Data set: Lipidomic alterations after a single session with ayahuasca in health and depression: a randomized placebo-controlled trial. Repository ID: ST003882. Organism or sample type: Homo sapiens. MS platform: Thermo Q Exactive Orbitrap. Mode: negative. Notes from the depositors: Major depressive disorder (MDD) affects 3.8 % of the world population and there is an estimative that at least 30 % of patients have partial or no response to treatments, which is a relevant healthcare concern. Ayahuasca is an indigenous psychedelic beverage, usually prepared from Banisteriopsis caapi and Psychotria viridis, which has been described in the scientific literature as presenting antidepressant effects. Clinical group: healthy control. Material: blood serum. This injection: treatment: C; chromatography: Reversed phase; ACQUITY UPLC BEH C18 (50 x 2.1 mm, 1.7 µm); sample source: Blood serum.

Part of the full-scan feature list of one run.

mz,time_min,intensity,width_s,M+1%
189.007,6.99,7.7e4,24,-
530.302,6.99,6.2e4,4,-
140.972,7.00,1.3e5,25,-
286.951,7.00,7.0e4,18,-
192.139,7.00,6.8e4,6,-
636.350,7.01,1.2e5,9,-
216.917,7.02,1.2e5,26,-
169.017,7.02,1.2e5,16,-
313.239,7.02,9.1e4,10,-
275.026,7.02,8.7e4,33,-
531.284,7.03,6.9e4,13,-
290.906,7.05,7.6e4,12,-
376.892,7.05,6.4e4,10,-
424.857,7.07,9.4e4,7,-
171.066,7.07,6.9e4,4,-
139.077,7.07,6.1e4,5,-
430.836,7.08,1.1e5,64,-
129.019,7.08,9.3e4,15,-
654.809,7.08,7.0e4,4,-
255.124,7.10,7.5e4,32,-
215.165,7.10,6.3e4,10,-
303.145,7.11,6.8e4,24,-
301.166,7.11,6.7e4,30,-
165.041,7.12,8.2e4,9,-
510.329,7.12,7.5e4,4,-
457.999,7.12,7.3e4,20,-
407.265,7.12,6.8e4,17,-
141.012,7.13,2.6e5,21,-
231.087,7.13,6.7e4,28,-
279.918,7.15,1.5e5,16,-
301.078,7.15,6.9e4,27,-
223.798,7.16,8.1e4,30,-
351.221,7.16,7.2e4,23,-
230.028,7.16,7.1e4,28,-
184.098,7.16,7.0e4,10,-
319.034,7.16,6.3e4,12,-
331.176,7.17,8.3e4,39,-
155.108,7.17,8.3e4,61,-
407.283,7.17,6.9e4,7,-
257.212,7.18,6.5e4,10,-
313.129,7.18,6.5e4,8,-
146.972,7.19,1.1e5,10,-
287.045,7.19,7.2e4,9,-
508.357,7.19,6.8e4,10,-
216.985,7.19,6.7e4,7,-
490.873,7.19,6.5e4,10,-
186.114,7.21,9.9e4,96,-
344.999,7.21,8.5e4,22,-
369.301,7.21,6.5e4,4,-
313.239,7.21,6.2e4,14,-
418.913,7.22,7.8e4,24,-
522.239,7.22,7.3e4,17,-
868.608,7.22,6.4e4,17,-
543.230,7.23,8.8e4,4,-
257.240,7.23,8.6e4,30,-
259.155,7.23,6.6e4,7,-
157.994,7.23,6.5e4,30,-
289.129,7.23,6.2e4,12,-
580.362,7.24,2.8e5,10,43
465.273,7.24,1.4e5,16,-
274.962,7.24,9.1e4,23,-
381.338,7.24,8.8e4,35,-
423.385,7.24,8.2e4,16,-
361.012,7.24,7.6e4,22,-
130.087,7.24,6.4e4,9,-
218.963,7.26,9.0e4,45,-
116.080,7.26,8.2e4,46,-
229.108,7.26,7.1e4,18,-
125.043,7.27,9.1e4,36,-
391.306,7.27,8.0e4,10,-
435.861,7.27,7.6e4,31,-
225.150,7.27,7.0e4,14,-
448.847,7.27,6.8e4,10,-
389.182,7.28,7.4e4,25,-
345.155,7.29,7.6e4,18,-
245.103,7.29,7.2e4,25,-
412.874,7.29,6.5e4,9,-
146.972,7.31,1.2e5,24,-
141.063,7.31,1.1e5,4,-
234.929,7.31,9.7e4,17,-
364.928,7.31,8.6e4,53,-
123.056,7.31,7.6e4,37,-
476.985,7.32,7.9e4,29,-
403.197,7.32,6.6e4,11,-
285.207,7.33,8.5e4,27,-
347.878,7.33,7.9e4,47,-
406.936,7.33,7.2e4,19,-
141.012,7.34,2.5e5,20,-
111.020,7.34,7.5e4,21,-
139.023,7.34,7.3e4,23,-
424.856,7.36,7.4e4,19,-
433.208,7.36,6.3e4,10,-
178.963,7.37,8.7e4,99,-
229.144,7.37,8.1e4,39,-
250.982,7.38,3.5e5,380,-
512.839,7.38,9.0e4,32,-
149.010,7.38,7.8e4,20,-
818.589,7.38,6.8e4,5,-
490.873,7.38,6.6e4,12,-
282.971,7.39,1.3e5,46,-
157.994,7.39,6.9e4,10,-
375.203,7.39,6.6e4,15,-
327.254,7.39,6.4e4,27,-
252.979,7.40,1.9e5,48,-
431.229,7.40,7.4e4,26,-
141.012,7.42,2.8e5,26,-
140.973,7.42,1.2e5,4,-
569.222,7.43,7.9e4,21,-
494.828,7.43,7.8e4,19,-
219.999,7.43,7.5e4,33,-
216.916,7.44,8.5e4,10,-
301.130,7.44,7.5e4,56,-
261.134,7.44,6.5e4,7,-
201.021,7.44,6.3e4,13,-
286.951,7.45,6.3e4,21,-
420.297,7.47,9.9e4,8,-
193.087,7.47,7.0e4,10,-
172.106,7.47,6.8e4,10,-
593.277,7.47,6.3e4,7,-
163.040,7.48,1.1e5,56,-
125.900,7.48,1.0e5,19,-
175.098,7.48,9.7e4,23,-
412.950,7.48,8.2e4,35,-
230.028,7.48,7.9e4,14,-
391.316,7.48,7.5e4,7,-
479.323,7.48,6.9e4,10,-
128.005,7.48,6.7e4,6,-
178.124,7.48,6.5e4,28,-
171.066,7.49,8.2e4,45,-
172.962,7.49,7.0e4,18,-
614.984,7.49,6.4e4,5,-
241.181,7.50,9.6e4,268,-
549.261,7.50,7.5e4,7,-
376.891,7.50,7.3e4,13,-
182.989,7.50,7.0e4,7,-
283.192,7.50,6.3e4,21,-
141.024,7.52,1.1e5,107,-
221.999,7.52,1.0e5,7,-
290.906,7.52,7.3e4,4,-
269.013,7.52,7.0e4,7,-
231.087,7.52,7.0e4,15,-
125.900,7.53,9.5e4,10,-
299.150,7.53,9.4e4,21,-
301.166,7.53,7.9e4,10,-
149.061,7.53,7.4e4,33,-
452.073,7.54,6.9e4,11,-
213.114,7.54,6.2e4,22,-
217.090,7.55,1.0e5,19,-
211.931,7.55,7.6e4,27,-
259.155,7.55,7.3e4,13,-
146.960,7.57,1.1e5,5,-
183.005,7.58,9.8e4,62,-
331.176,7.58,7.2e4,27,-
169.123,7.58,6.8e4,7,-
225.150,7.58,6.5e4,13,-
356.977,7.59,8.1e4,53,-
818.591,7.59,7.9e4,6,-
406.936,7.59,6.6e4,7,-
408.870,7.60,8.9e4,24,-
336.952,7.60,6.1e4,7,-
469.312,7.61,7.6e4,7,-
111.020,7.61,6.1e4,13,-
316.925,7.63,7.1e4,19,-
153.092,7.63,6.2e4,6,-
173.118,7.64,1.1e5,36,-
125.900,7.64,1.0e5,8,-
403.234,7.64,6.9e4,5,-
371.171,7.64,6.3e4,7,-
142.012,7.65,8.1e4,81,-
285.207,7.65,8.0e4,7,-
253.144,7.65,7.9e4,18,-
226.145,7.65,7.8e4,4,-
301.011,7.65,7.0e4,7,-
233.978,7.65,6.5e4,6,-
234.976,7.68,8.0e4,13,-
387.203,7.68,7.5e4,9,-
223.798,7.69,8.2e4,10,-
319.034,7.69,7.1e4,16,-
245.103,7.69,6.9e4,13,-
410.163,7.70,6.6e4,16,-
216.989,7.71,9.1e4,18,-
418.913,7.71,9.0e4,13,-
287.045,7.71,7.7e4,21,-
141.011,7.73,2.6e5,22,-
141.062,7.73,1.3e5,22,-
364.928,7.73,7.8e4,17,-
299.186,7.73,7.3e4,6,-
257.212,7.74,6.2e4,10,-
229.144,7.75,9.5e4,13,-
433.956,7.75,9.2e4,21,-
155.108,7.75,8.2e4,19,-
333.156,7.75,7.4e4,9,-
278.001,7.76,2.8e5,363,-
140.973,7.76,1.0e5,6,-
336.894,7.76,7.9e4,8,-
229.108,7.76,7.0e4,20,-
320.997,7.76,6.9e4,10,-
654.809,7.78,6.7e4,7,-
406.936,7.79,7.7e4,10,-
372.866,7.80,9.9e4,11,-
